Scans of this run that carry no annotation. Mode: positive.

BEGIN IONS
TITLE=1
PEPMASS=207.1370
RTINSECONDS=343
84.9615 13
118.0658 4
125.9861 26
131.0015 18
132.0740 4
136.9326 4
141.0952 4
143.9980 10
156.9991 6
162.0116 5
163.9761 4
166.9811 9
167.9633 4
171.1431 4
174.9500 4
182.9830 5
184.9945 4
190.0821 4
195.9798 6
196.0963 4
197.0676 5
207.1348 100
END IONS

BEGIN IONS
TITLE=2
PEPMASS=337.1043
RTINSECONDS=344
95.0851 13
131.0003 22
149.9546 14
164.1299 12
165.0684 14
169.0497 15
182.9275 15
193.0401 14
195.0115 12
197.0831 14
211.1322 13
224.9638 16
234.9415 13
235.0281 24
241.0774 14
243.9698 15
246.9933 14
263.0411 12
264.9352 17
277.1442 12
308.8842 16
337.1045 100
END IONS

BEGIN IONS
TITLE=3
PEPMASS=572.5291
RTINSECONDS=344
89.0593 18
112.0273 11
131.0024 39
133.0879 13
146.9762 11
209.0508 13
255.0447 15
260.8348 14
294.8445 11
318.9140 12
354.0387 11
356.9706 13
370.0040 12
425.3431 12
426.8596 12
468.5231 11
481.1801 13
517.1948 11
526.5097 100
527.0081 26
569.5517 11
570.3020 11
END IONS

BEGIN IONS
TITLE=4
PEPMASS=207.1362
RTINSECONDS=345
84.9605 4
111.0820 4
125.9883 7
131.0004 6
135.0240 4
138.0470 4
149.0093 9
156.0634 9
160.0273 4
164.9837 5
167.0346 4
168.9846 5
171.1096 4
175.0690 5
178.9890 4
179.1532 5
183.0638 5
184.9914 10
199.0086 4
201.0800 4
202.9701 4
207.1356 100
END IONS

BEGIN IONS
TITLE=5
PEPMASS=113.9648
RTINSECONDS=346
77.0154 11
81.9968 18
82.9931 9
83.0579 7
84.0181 10
89.0471 6
90.9485 48
91.0023 100
91.9492 7
92.0002 42
97.0285 7
97.9670 11
98.0275 5
100.0072 56
102.0040 11
103.0112 12
103.9470 8
109.0084 19
113.9647 75
END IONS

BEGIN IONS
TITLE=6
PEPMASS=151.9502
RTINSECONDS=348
90.9027 10
107.9618 100
109.9617 7
111.0370 11
111.0838 11
111.9781 12
116.9666 4
121.0578 10
123.9505 7
125.0217 13
125.0987 12
127.9730 10
128.0223 5
128.9311 11
129.0585 3
133.9260 7
139.0688 9
146.9461 11
147.0011 7
151.9505 24
END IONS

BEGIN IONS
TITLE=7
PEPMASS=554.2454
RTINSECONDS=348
87.0467 15
111.0366 13
123.9462 17
133.0886 18
181.9901 16
229.9190 15
236.0066 13
238.0846 17
251.0799 15
304.9152 20
363.2002 14
372.1958 15
415.8945 15
419.8150 18
431.8865 14
437.9206 17
456.9615 16
500.2193 24
526.5114 14
526.9940 20
538.2432 14
554.2454 100
END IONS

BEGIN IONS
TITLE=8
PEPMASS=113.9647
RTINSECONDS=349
81.0138 5
81.9969 23
82.9949 6
85.0174 7
89.9654 6
89.9979 5
90.9478 40
91.0013 67
92.0001 28
93.0001 7
93.0597 8
98.9775 7
100.0064 32
100.9464 6
101.0063 10
103.0105 9
104.0122 5
108.0113 4
110.9781 12
111.9704 8
112.0329 9
113.9636 100
END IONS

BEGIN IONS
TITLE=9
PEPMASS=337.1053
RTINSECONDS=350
91.9652 10
97.0278 9
116.0078 8
123.0449 8
131.0014 8
136.9550 9
149.0080 8
151.0088 8
164.9843 8
165.0869 8
167.0227 10
173.0114 10
177.0151 10
201.0196 8
202.8972 9
202.9598 8
238.0103 9
241.1214 8
250.1071 9
334.9687 8
335.1859 10
337.1039 100
END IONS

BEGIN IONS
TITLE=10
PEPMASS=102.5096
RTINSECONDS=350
75.0098 4
79.0194 50
79.0651 5
85.0275 3
88.0248 100
89.8866 4
90.0208 4
97.0294 74
100.0073 4
100.0390 4
101.0042 3
END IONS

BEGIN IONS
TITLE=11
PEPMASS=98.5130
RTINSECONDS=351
78.0002 11
87.0046 100
96.0110 47
96.0600 6
END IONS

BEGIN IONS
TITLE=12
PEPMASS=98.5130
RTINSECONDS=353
77.9995 14
80.9397 6
81.9857 12
82.9714 8
83.0449 8
86.0104 7
87.0052 100
88.0041 8
95.9821 5
96.0103 32
96.1232 4
96.9986 22
97.0125 11
END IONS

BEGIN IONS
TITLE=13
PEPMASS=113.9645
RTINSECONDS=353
80.9301 4
81.9969 8
82.9793 5
82.9955 15
86.9930 8
88.9921 8
89.9637 5
90.9488 39
91.0018 69
92.0019 47
100.0070 50
100.9451 14
101.0046 13
102.9451 8
103.0090 6
103.9536 4
108.9588 6
109.0122 8
112.0151 7
113.9644 100
END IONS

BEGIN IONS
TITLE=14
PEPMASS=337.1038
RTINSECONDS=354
133.9271 10
136.0771 16
157.9120 15
164.0006 12
169.0220 11
184.9947 11
194.9637 13
202.9935 10
204.9240 14
206.9942 13
212.0577 14
222.1203 10
234.8994 12
237.9766 14
247.0504 13
257.9727 17
279.0477 11
291.1498 11
301.0357 15
303.9855 12
332.2224 14
337.1084 100
END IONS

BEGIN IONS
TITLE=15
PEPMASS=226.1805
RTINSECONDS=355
81.0707 21
83.0522 11
94.0723 10
95.0847 9
97.0657 10
107.0886 9
115.0385 16
121.1026 11
121.9166 9
128.9539 11
138.9656 9
140.9942 9
147.9930 11
148.1094 11
149.0956 16
151.0768 9
159.0555 11
163.9935 9
166.9777 10
184.9542 11
186.9600 24
226.1836 100
END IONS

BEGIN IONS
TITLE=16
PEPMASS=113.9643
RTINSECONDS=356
81.9759 6
81.9954 6
82.9953 6
83.0630 4
86.0129 4
90.9481 24
91.0022 50
91.0246 6
92.0016 10
95.0170 6
97.0638 6
98.9722 4
100.0064 20
101.0071 8
102.0156 4
103.0122 5
104.0109 11
104.9851 6
108.0102 4
108.9593 14
112.0178 6
113.9653 100
END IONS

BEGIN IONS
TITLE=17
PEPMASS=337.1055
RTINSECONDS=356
93.0727 9
135.0855 9
153.0396 7
158.9154 12
163.1505 8
178.9711 7
189.0023 7
203.8833 7
209.0768 8
216.1138 8
239.0286 8
242.9492 7
258.8697 8
259.0765 7
261.0181 8
273.8253 8
288.8770 7
290.8718 8
293.1510 7
293.9005 7
335.1959 7
337.1063 100
END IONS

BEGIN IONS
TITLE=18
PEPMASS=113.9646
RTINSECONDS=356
77.9998 8
82.9969 18
86.0736 7
86.9932 8
88.0779 5
90.9484 33
91.0025 79
91.9985 3
94.0171 8
100.0081 22
100.9442 6
101.0072 31
103.0106 8
103.9483 6
104.0130 14
113.9649 100
END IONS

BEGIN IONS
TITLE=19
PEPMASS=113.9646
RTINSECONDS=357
81.9959 9
82.9960 9
86.9541 5
90.9488 27
91.0015 59
92.0004 20
93.0046 4
93.0215 5
95.0192 7
95.0490 5
97.9715 4
100.0063 10
100.0284 5
100.9438 9
101.0110 10
102.9483 4
102.9687 5
103.0145 8
111.9679 6
113.9640 100
END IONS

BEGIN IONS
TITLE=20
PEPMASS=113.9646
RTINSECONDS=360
81.9981 5
82.9948 8
85.0296 4
86.9958 11
90.9494 29
91.0025 100
92.0020 30
100.0062 42
100.9471 6
101.0049 22
104.0086 5
108.9511 6
113.9639 46
END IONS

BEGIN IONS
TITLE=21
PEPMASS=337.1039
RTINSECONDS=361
120.0825 11
136.0809 10
153.0053 10
154.9785 9
158.9037 10
163.0747 11
166.9778 9
186.9844 10
195.1039 10
207.1602 8
224.9669 15
240.0214 11
249.0452 9
253.0489 12
260.0561 13
276.8873 9
285.8125 10
290.8731 12
292.8922 14
292.9658 10
296.8846 9
337.1005 100
END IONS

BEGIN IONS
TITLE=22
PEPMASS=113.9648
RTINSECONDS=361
75.0126 8
82.9971 24
90.9495 18
91.0019 100
92.0007 29
94.0239 16
97.0699 12
97.9681 9
100.0085 31
101.0058 10
103.0107 22
104.0113 9
108.0127 13
108.9578 8
113.9641 62
END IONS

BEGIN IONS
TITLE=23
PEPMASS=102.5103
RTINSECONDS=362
79.0189 69
88.0242 100
89.0239 5
91.0027 5
92.0011 4
97.0301 70
98.0365 4
100.0349 5
END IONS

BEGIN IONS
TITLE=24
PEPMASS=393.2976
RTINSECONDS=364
131.0004 9
150.9268 9
153.0009 9
162.9967 11
191.9100 9
206.9982 9
223.8886 10
228.9097 9
252.9753 10
305.2336 14
305.9704 14
306.2412 10
306.9432 12
308.7631 15
316.9323 13
321.0200 11
327.1705 12
352.0261 17
352.1971 9
355.1887 9
367.4231 10
393.2960 100
END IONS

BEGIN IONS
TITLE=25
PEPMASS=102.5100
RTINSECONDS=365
79.0202 63
80.0089 4
86.9956 4
88.0243 100
89.0283 5
91.0041 9
93.0197 3
97.0300 62
98.0361 4
END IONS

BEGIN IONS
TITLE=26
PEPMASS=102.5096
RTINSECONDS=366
79.0198 72
80.0208 9
82.0065 6
88.0239 100
91.0040 5
93.0207 6
97.0296 69
98.0384 6
END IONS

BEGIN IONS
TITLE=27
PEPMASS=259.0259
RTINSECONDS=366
97.0666 9
112.0277 9
130.9996 35
132.0096 9
149.0139 100
158.0109 8
163.0732 9
165.0073 9
166.9800 28
168.9798 17
172.9796 10
184.9899 33
185.0127 8
186.9923 13
203.0047 19
218.9602 8
220.9641 8
223.0491 61
228.0296 9
236.9310 9
237.0348 11
259.0257 31
END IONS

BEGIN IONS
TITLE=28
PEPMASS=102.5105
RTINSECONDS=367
79.0186 53
88.0242 100
91.0035 9
92.0011 7
97.0300 62
100.0073 4
END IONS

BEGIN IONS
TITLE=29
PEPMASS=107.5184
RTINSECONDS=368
75.0094 33
75.0924 12
84.0154 15
87.0071 15
90.9045 23
93.0215 100
95.0097 12
102.0284 19
END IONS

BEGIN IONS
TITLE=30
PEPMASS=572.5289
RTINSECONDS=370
89.0601 15
131.0040 26
149.0115 16
189.0699 15
197.0244 13
224.9468 13
261.0158 14
275.1184 13
279.0979 13
292.9106 14
297.0609 13
301.8258 18
355.2589 13
359.0513 16
395.4828 14
425.3349 13
430.4386 19
436.8838 15
512.1290 16
526.5096 100
529.0015 14
565.8381 17
END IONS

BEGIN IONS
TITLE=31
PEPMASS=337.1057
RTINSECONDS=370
95.0171 9
99.0769 10
131.0034 13
143.9557 12
163.0299 10
184.9623 9
189.0419 9
192.9106 9
197.0690 9
203.0408 13
204.0839 9
263.0048 12
266.0034 14
270.9653 9
272.0177 10
273.0055 9
276.8828 13
281.0703 11
314.8682 9
315.1245 10
335.2218 10
337.1027 100
END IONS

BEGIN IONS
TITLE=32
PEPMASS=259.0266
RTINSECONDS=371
99.1170 9
100.9918 9
111.0789 12
112.9926 11
131.0013 47
146.0132 9
149.0143 28
156.9855 10
166.9778 40
168.0097 14
169.0188 10
175.0478 14
181.9863 10
183.0311 10
184.9921 68
186.2346 15
217.9350 10
219.9336 11
223.0486 100
224.9423 9
234.9481 9
255.0368 12
END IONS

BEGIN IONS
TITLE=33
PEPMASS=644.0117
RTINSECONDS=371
163.8708 14
166.9806 17
173.0154 12
180.9875 17
233.0854 16
252.9564 13
271.9750 17
283.2667 18
284.9271 15
320.9460 15
348.8451 13
364.9870 14
377.9254 16
404.4000 19
421.1677 13
473.0309 14
500.4489 13
513.9208 21
546.0062 16
546.5863 14
578.7729 13
644.0189 100
END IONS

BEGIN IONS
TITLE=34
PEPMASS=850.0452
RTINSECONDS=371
167.9402 7
171.9906 6
194.9529 6
227.9213 10
245.9340 7
257.0058 6
257.0495 6
308.9621 8
317.9477 8
319.9263 10
339.8963 8
339.9390 8
404.0586 7
456.0499 7
563.9768 6
610.4481 6
644.3159 8
675.9754 22
807.9960 100
809.0051 18
833.3642 6
850.0480 15
END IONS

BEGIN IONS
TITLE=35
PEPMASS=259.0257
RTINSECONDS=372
106.9656 7
107.0881 10
112.9883 7
123.0857 8
131.0014 45
131.9426 14
143.1124 10
149.0136 22
161.0517 7
166.0786 11
166.9820 48
167.0180 8
181.0875 12
184.9917 38
193.0006 9
194.1190 9
201.0342 8
203.0024 24
204.9928 8
222.9377 9
223.0498 100
241.0601 8
END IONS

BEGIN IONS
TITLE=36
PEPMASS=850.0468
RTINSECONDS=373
87.0425 14
173.0260 9
227.9229 13
256.9668 9
379.8260 11
460.3603 9
508.8501 11
523.9396 9
563.9656 16
577.8145 9
579.1560 9
583.9690 10
594.1922 9
646.1099 9
665.4451 11
675.9761 17
683.9594 10
694.4236 10
800.2344 11
808.0026 100
809.0049 20
848.0431 9
END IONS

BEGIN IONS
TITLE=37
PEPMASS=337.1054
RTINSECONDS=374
113.0300 75
130.8913 55
140.1563 61
163.9801 59
164.0224 66
165.0913 70
170.9579 61
181.0866 100
185.0361 88
188.9597 55
194.9999 64
209.0771 89
248.9607 59
256.0051 64
263.1432 59
277.1439 64
279.1270 61
280.0993 55
283.0948 61
293.0177 73
333.0337 57
335.1850 59
END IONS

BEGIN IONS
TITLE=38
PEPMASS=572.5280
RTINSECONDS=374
124.0781 15
202.9828 17
220.1211 14
241.9301 16
249.1121 12
279.0842 13
285.0965 13
326.0452 15
363.1151 13
373.2310 13
376.9051 16
405.1780 20
418.9716 13
435.0875 12
440.9155 17
445.4226 12
459.4844 11
480.8741 13
505.4244 12
511.3398 12
511.9951 12
526.5081 100
END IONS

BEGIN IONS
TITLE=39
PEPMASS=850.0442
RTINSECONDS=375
86.0607 5
154.9959 5
164.9586 5
191.1202 5
247.9308 6
251.8778 5
262.1652 5
288.0352 5
304.9307 5
341.9828 6
410.8584 8
451.9467 6
545.2995 6
561.9888 7
595.5633 5
634.1363 7
675.9917 15
693.9976 5
704.9554 6
741.0958 5
769.7144 6
807.9971 100
END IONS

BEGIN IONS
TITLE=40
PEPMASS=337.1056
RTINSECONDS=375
98.9888 8
110.9123 8
123.0449 10
131.0046 9
157.0178 8
163.1137 9
169.0204 9
189.0631 11
197.0764 13
212.0092 11
219.0960 9
221.2140 10
239.0268 9
247.0386 8
248.8899 8
258.9593 8
261.9629 11
277.1350 8
291.0346 10
291.9155 8
293.0012 8
337.1059 100
END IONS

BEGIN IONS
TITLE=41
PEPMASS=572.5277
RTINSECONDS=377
150.0193 21
155.0997 23
164.9876 41
172.0139 20
190.9572 17
195.0656 18
274.8825 18
285.1589 20
318.9372 19
339.2175 17
359.0010 23
421.9758 17
454.1280 21
462.0940 23
463.7932 24
498.4987 21
526.5069 100
527.0146 18
535.0441 18
537.1826 18
554.0059 18
571.0094 20
END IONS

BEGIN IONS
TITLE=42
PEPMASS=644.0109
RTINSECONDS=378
87.0453 14
269.9300 14
297.1217 15
312.9411 16
347.1409 13
353.8315 13
372.1010 16
422.3401 14
426.9419 15
434.5296 14
462.1611 17
471.7189 16
474.6551 14
474.9617 17
478.3748 15
480.1072 14
502.0431 14
541.8184 14
560.4416 14
568.9332 13
581.1022 22
644.0093 100
END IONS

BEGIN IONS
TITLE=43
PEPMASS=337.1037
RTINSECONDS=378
123.0388 47
130.9959 57
149.9592 47
168.0165 44
177.0225 67
177.1264 54
197.0428 42
221.9714 59
231.8306 63
237.1460 75
254.9722 54
255.0331 46
259.9677 47
263.0680 51
271.9894 62
276.8805 100
277.2121 48
300.9026 44
309.9092 62
311.1224 44
318.8643 44
335.2095 51
END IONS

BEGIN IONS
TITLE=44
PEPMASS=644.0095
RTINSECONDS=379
151.0157 93
154.8559 87
194.8582 78
199.0903 96
242.9043 70
259.3220 78
275.8759 70
283.9304 96
320.1614 78
329.9611 72
366.3953 83
368.9825 87
372.2034 93
479.0606 74
489.8316 85
509.8049 100
512.5714 78
550.9851 98
555.3315 80
608.4977 89
632.1689 72
635.9666 74
END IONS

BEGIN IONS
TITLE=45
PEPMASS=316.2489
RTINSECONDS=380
85.0319 27
101.0603 14
104.9490 11
115.0347 15
146.9892 9
155.1414 12
166.9857 10
206.9760 11
207.0220 11
223.0570 11
224.9402 10
232.8578 10
232.9731 13
233.9342 12
243.0506 14
243.9808 13
255.1805 10
256.1195 10
257.1752 50
276.9989 11
287.0873 11
316.2472 100
END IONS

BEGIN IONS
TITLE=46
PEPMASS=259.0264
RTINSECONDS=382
131.0018 78
134.9978 13
149.0113 39
166.9771 41
167.0648 12
168.0314 22
184.9874 58
186.9880 12
189.9404 13
198.0001 15
201.1189 14
203.0014 52
204.0024 14
204.1749 17
217.9518 13
221.0014 13
221.0273 12
223.0515 100
225.0475 15
229.9254 14
251.0446 13
257.2445 13
END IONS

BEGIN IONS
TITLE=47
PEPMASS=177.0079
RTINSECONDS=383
84.9576 9
86.9751 6
88.9672 14
107.9453 11
112.9882 8
116.9972 9
117.9240 11
122.1003 15
123.0747 17
131.0007 100
146.9963 8
149.0162 9
158.9660 15
159.0790 14
160.0046 7
166.0181 16
167.0287 16
173.9853 14
174.0473 15
177.0108 67
END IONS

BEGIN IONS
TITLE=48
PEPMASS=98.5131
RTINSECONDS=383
78.0004 16
87.0052 100
88.0023 7
96.0103 87
END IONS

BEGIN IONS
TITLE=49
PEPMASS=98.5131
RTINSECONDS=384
80.9752 18
82.9993 25
86.0087 36
87.0050 100
93.0576 19
96.0069 8
97.0004 19
END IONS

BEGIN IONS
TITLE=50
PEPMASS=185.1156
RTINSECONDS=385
81.0752 24
83.0889 17
89.9422 20
92.8978 24
112.1119 17
118.9446 28
125.9860 21
128.9370 17
130.9667 19
134.9944 22
136.9298 17
144.9930 29
146.9717 33
149.0117 27
156.9372 23
161.9568 24
161.9758 44
162.9133 18
166.9512 19
167.1441 29
175.0986 19
185.1136 100
END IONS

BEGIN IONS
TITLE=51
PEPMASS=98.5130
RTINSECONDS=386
82.9971 10
87.0055 100
88.0042 11
96.0097 54
END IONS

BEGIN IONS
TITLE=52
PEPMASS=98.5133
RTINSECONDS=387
77.9995 56
82.9974 31
87.0055 73
88.0216 14
90.9501 28
96.0102 100
97.0109 7
END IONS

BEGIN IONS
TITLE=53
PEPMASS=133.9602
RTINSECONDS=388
83.0864 5
92.8990 13
105.9548 7
115.9606 4
117.0718 4
123.9650 100
124.9916 4
133.9604 11
END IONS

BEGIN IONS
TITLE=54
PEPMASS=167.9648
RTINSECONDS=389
79.9481 9
81.0713 20
83.0855 12
84.9606 100
95.0815 8
102.9728 13
104.9745 10
105.9653 9
109.0652 26
114.0326 11
123.0866 8
125.9903 10
130.9989 10
132.0031 8
141.0696 9
143.9974 30
149.0157 10
149.9473 8
151.0953 12
151.1524 8
158.0845 10
162.0070 9
END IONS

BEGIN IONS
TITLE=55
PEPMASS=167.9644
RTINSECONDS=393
84.9608 100
85.9617 3
102.9687 14
109.0654 17
119.0016 7
121.0998 6
123.0877 7
125.9906 7
128.0332 6
131.0059 30
136.9442 9
139.1152 17
143.9981 25
151.1488 10
155.0594 13
165.0043 8
165.1005 5
END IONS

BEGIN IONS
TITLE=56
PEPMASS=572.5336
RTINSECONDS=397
123.1155 23
187.9918 19
221.8377 22
286.8577 16
294.9987 16
316.9647 17
336.9887 17
343.9000 16
395.4761 23
430.9841 17
433.9512 25
435.8095 17
453.9494 21
460.5527 18
464.5353 19
484.0493 20
512.8857 19
526.5057 100
527.0129 26
533.1646 18
533.4855 22
535.5147 16
END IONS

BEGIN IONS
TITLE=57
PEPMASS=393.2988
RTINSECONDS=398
84.9610 14
99.9882 15
112.9896 15
113.0961 15
149.0198 15
150.0255 13
167.9801 13
170.9269 20
179.0121 13
182.9283 17
225.0789 20
228.0334 15
242.8387 22
249.0162 15
261.0060 18
293.0724 14
314.9341 20
318.8779 17
321.1022 17
348.9241 15
355.9524 21
393.2983 100
END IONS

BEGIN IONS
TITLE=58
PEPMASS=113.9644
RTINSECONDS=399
81.9959 15
83.0000 17
86.9942 8
90.9489 38
91.0021 100
92.0020 32
93.0003 8
97.9693 14
97.9907 8
98.0984 8
99.0271 10
100.0063 29
100.9437 30
101.0056 23
102.0444 9
103.0104 27
108.9574 7
112.0315 8
113.9645 95
END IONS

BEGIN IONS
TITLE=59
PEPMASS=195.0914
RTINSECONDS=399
77.0403 12
85.9412 8
89.0613 18
108.9595 8
109.9584 48
125.9667 11
127.9702 8
128.0854 10
135.0461 42
138.0686 36
143.9933 9
145.0718 9
149.0147 10
152.9394 12
153.9484 30
164.9814 8
171.9577 32
172.9653 10
177.0347 14
181.0699 8
186.0356 8
195.0893 100
END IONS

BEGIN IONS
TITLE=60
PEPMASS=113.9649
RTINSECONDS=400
80.9320 5
80.9986 5
81.9969 9
82.0190 3
82.9958 6
90.9483 12
91.0019 90
92.0021 24
93.0012 4
99.0068 3
100.0112 8
100.9418 8
101.0067 20
103.0097 8
108.0135 4
108.9563 3
109.0347 3
110.0077 4
113.9636 100
END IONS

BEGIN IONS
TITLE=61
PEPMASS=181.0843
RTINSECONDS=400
79.0434 9
97.9674 22
111.9635 9
112.9637 17
113.9624 31
120.9132 38
121.1040 10
123.0834 9
128.9900 9
139.9248 15
140.9501 9
141.9224 48
141.9593 100
149.0248 11
153.0710 10
155.9861 12
157.9391 23
157.9738 17
159.9712 41
164.9866 9
167.0260 14
181.0810 47
END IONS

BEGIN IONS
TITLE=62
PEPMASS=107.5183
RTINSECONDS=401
75.0080 10
77.9993 7
84.0167 52
86.0086 10
87.0061 9
88.0382 3
88.9315 6
90.9485 8
93.0210 100
96.0095 10
96.0320 20
98.9459 4
99.0148 6
END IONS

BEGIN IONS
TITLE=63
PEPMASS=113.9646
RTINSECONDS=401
80.9325 12
81.9956 25
86.9958 9
90.9487 22
91.0024 94
91.0304 8
92.0012 23
95.0173 9
97.9697 9
99.9452 7
100.0064 26
100.9467 8
100.9908 4
101.0058 8
101.0180 11
102.0107 7
103.0112 28
104.0109 8
113.9648 100
END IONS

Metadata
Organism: Mus musculus
MS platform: maXis 4G
Preparation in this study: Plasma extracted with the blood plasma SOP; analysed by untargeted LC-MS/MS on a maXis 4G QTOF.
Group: germ-free mouse
Title: Nobel twin study blood plasma
